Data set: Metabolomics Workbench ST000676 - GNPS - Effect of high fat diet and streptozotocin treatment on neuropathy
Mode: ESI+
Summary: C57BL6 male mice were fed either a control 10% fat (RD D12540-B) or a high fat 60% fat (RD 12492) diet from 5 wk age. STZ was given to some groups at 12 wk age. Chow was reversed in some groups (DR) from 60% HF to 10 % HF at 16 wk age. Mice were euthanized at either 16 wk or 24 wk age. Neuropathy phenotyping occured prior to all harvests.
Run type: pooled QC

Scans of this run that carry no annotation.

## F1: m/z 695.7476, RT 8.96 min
mz;rel. int.
88.1124;6
339.2863;15
340.2943;14
394.3417;7
395.3498;14
396.3550;21
580.5371;68
632.6359;6
660.5992;100
678.6103;13

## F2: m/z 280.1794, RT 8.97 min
mz;rel. int.
121.0282;5
122.0316;4
149.0231;100
150.0260;100
205.0863;6
206.0882;17

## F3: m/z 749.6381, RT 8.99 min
mz;rel. int.
59.0658;78
129.1010;21
184.0746;38
576.5254;44
608.5647;46
632.6052;70
651.5802;94
731.7129;75
732.5512;100

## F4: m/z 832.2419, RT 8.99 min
mz;rel. int.
147.0659;1
207.0289;1
221.0840;4
266.9992;1
281.0518;7
295.1108;2
341.0168;2
355.0706;20
400.9953;2
415.0347;2
429.0854;3
489.0766;1
503.0980;2
689.6443;1
690.6467;22
691.6449;16
832.2391;100

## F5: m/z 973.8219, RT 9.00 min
mz;rel. int.
184.0746;4
872.7086;100
873.6956;4
873.7281;5
886.7266;17
894.6835;5
973.8138;25

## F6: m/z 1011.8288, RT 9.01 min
mz;rel. int.
308.2941;35
310.3110;7
587.5551;8
589.5522;20
589.5784;6
603.5385;8
604.5338;8
605.5406;8
606.5649;9
728.5446;5
873.7272;5
894.7040;13
895.6754;8
895.7233;7
924.7001;8
924.7368;10
994.8173;66
1011.8140;100

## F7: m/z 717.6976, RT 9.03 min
mz;rel. int.
184.0724;6
700.6001;100

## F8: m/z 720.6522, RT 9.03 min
mz;rel. int.
184.0714;6
337.2726;13
339.2861;13
341.2972;10
419.3576;12
421.3640;9
423.3864;24
579.5286;6
579.5492;5
605.5508;73
685.6144;75
703.5465;3
703.6168;22
703.6454;7
720.6514;100

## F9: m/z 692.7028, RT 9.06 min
mz;rel. int.
59.0620;7
301.1398;29
302.1433;17
347.1777;8
348.1840;8
403.2445;5
404.2376;5
413.2661;52
414.2699;83
459.3066;5
460.3041;4
577.5172;100
692.7036;77

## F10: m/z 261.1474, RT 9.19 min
mz;rel. int.
98.9770;100
99.9732;15
99.9823;7
140.0062;43
142.0318;9
159.0306;9
203.1500;42

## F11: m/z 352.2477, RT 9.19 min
mz;rel. int.
74.0978;100
86.0944;5

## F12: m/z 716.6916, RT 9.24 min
mz;rel. int.
59.0632;11
339.2925;1
601.5217;1
699.5923;4
716.6937;100

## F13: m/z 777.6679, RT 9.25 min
mz;rel. int.
59.0640;5
119.0291;1
184.0737;2
185.0746;1
301.1475;1
386.2868;1
387.2758;1
592.5408;5
640.6248;6
641.6273;13
641.6587;1
662.6193;5
662.6381;2
717.5480;3
717.5740;2
759.7169;1
760.7153;2
777.6633;100

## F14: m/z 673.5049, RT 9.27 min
mz;rel. int.
358.3297;4
358.3423;15
638.6006;47
638.6217;100
640.6142;6
673.4960;9

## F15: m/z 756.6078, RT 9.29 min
mz;rel. int.
264.2683;1
337.2410;14
339.2816;1
365.1386;1
367.3319;1
551.5134;3
573.4841;1
696.5620;5
696.5867;13
696.6259;3
697.4694;5
738.6161;3
739.6496;3
756.6083;100

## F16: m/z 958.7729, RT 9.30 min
mz;rel. int.
184.0726;6
301.1408;5
680.6211;19
900.7433;100

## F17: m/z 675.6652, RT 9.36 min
mz;rel. int.
360.3523;15
640.6288;100
675.6650;14

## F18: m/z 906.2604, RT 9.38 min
mz;rel. int.
207.0320;2
221.0847;3
281.0508;5
295.1059;1
341.0183;5
355.0695;9
400.9820;1
429.0941;15
503.1049;2
503.1287;1
561.4376;1
562.5685;3
577.1323;1
818.7981;3
818.8323;1
824.6611;1
853.8223;1
906.2615;100

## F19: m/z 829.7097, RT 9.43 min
mz;rel. int.
59.0605;19
184.0726;30
339.2996;17
630.6233;12
631.6318;9
646.4697;9
649.6119;20
649.6412;28
667.6280;16
667.6603;9
688.6119;11
688.6388;14
742.4749;20
769.5140;16
796.6364;36
811.6843;100
811.7073;16
812.6402;26

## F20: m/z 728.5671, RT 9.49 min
mz;rel. int.
337.2985;1
339.2876;28
339.3296;2
363.1714;3
364.1956;3
390.2795;19
419.2307;1
462.2936;3
464.2977;1
475.2850;2
483.4247;2
566.5545;2
587.5367;11
587.5616;5
710.5883;2
728.5645;100

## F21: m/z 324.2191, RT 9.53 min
mz;rel. int.
101.0552;8
149.0219;66
152.0674;4
181.0543;4
205.0858;36
279.1556;48
289.1735;5
324.2155;100

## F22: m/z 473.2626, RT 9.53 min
mz;rel. int.
59.0625;14
88.1121;2
413.2514;6
413.2676;9
456.3268;5
473.2665;100

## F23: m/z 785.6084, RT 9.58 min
mz;rel. int.
59.0621;1
184.0716;3
767.6262;2
769.6786;2
785.6052;100

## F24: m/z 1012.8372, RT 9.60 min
mz;rel. int.
265.2571;1
311.2578;1
313.2725;12
339.2879;3
383.2890;1
391.2820;1
401.2893;2
427.3015;5
549.5046;2
551.5022;11
577.5259;8
594.5854;2
612.5946;4
640.6082;2
640.6288;1
1009.5592;1
1009.6669;2
1012.8363;100

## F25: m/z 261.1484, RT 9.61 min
mz;rel. int.
98.9755;100
99.9792;4
140.0008;10
160.0346;42
220.0583;12
225.1354;25
226.1955;25

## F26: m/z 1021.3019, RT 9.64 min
mz;rel. int.
264.2680;13
558.5654;8
576.5684;14
602.5915;6
1002.8684;98
1003.8713;38
1021.3076;100

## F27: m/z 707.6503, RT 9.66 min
mz;rel. int.
184.0732;7
339.2842;17
339.3018;12
425.3977;53
429.2375;7
429.2611;5
689.6455;100
689.6873;12
689.7133;7
707.6472;52

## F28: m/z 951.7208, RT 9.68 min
mz;rel. int.
680.4885;2
751.6047;2
764.5848;5
766.6197;3
792.5717;2
793.5718;3
794.6013;3
795.6165;13
805.6281;3
805.6667;2
806.6384;9
807.6287;4
811.6432;2
851.6308;14
892.6803;3
905.6865;2
905.7243;10
951.7316;100

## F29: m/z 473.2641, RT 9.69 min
mz;rel. int.
59.0630;100
413.2673;95

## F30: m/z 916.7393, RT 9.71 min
mz;rel. int.
547.4772;2
571.4525;4
571.4756;5
575.4956;2
599.5187;3
601.5166;8
603.5289;6
615.5189;2
617.5047;11
617.5366;4
619.5372;2
643.5174;2
645.5560;4
647.4938;2
829.5620;3
881.7628;6
899.7629;8
916.7484;100
